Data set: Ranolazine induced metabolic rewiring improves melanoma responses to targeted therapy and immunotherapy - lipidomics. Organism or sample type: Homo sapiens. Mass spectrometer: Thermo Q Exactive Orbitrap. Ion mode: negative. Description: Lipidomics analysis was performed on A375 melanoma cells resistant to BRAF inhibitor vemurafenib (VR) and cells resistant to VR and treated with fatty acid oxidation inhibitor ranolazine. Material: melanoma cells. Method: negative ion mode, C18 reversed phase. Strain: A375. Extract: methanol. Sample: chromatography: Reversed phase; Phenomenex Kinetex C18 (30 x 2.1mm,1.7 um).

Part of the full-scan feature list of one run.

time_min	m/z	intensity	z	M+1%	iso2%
0.03	593.122	6.1e3	-	-	-
0.06	237.974	7.7e3	-	-	-
0.06	207.102	5.7e3	-	-	-
0.07	316.890	7.6e3	-	-	-
0.07	373.187	6.9e3	-	-	-
0.07	253.108	6.4e3	-	-	-
0.07	284.162	7.4e3	-	-	-
0.07	242.184	5.9e3	-	-	-
0.08	301.906	6.9e3	-	-	-
0.08	271.156	6.3e3	-	-	-
0.09	210.113	6.8e3	-	-	-
0.09	186.077	6.0e3	-	-	-
0.09	151.070	5.9e3	-	-	-
0.09	166.050	5.7e3	-	-	-
0.09	200.083	5.5e3	-	-	-
0.09	239.093	6.8e3	-	-	-
0.09	313.166	6.8e3	-	-	-
0.09	200.129	5.1e3	-	-	-
0.10	271.941	6.4e3	-	-	-
0.11	141.054	1.2e4	-	-	-
0.11	218.093	6.8e3	-	-	-
0.11	293.176	6.1e3	-	-	-
0.11	207.125	5.9e3	-	-	-
0.11	251.202	5.5e3	-	-	-
0.11	303.145	7.5e3	-	-	-
0.11	167.107	6.6e3	-	-	-
0.13	237.871	8.0e3	-	-	-
0.13	283.119	7.4e3	-	-	-
0.13	140.034	6.1e3	-	-	-
0.13	228.168	6.0e3	-	-	-
0.14	316.979	6.9e3	-	-	-
0.14	283.281	6.3e3	-	-	-
0.14	237.136	6.0e3	-	-	-
0.14	195.066	5.9e3	-	-	-
0.14	152.886	5.2e3	-	-	-
0.15	255.244	1.2e4	-	-	-
0.15	152.046	7.0e3	-	-	-
0.15	329.234	6.5e3	-	-	-
0.15	130.058	6.0e3	-	-	-
0.15	230.104	6.0e3	-	-	-
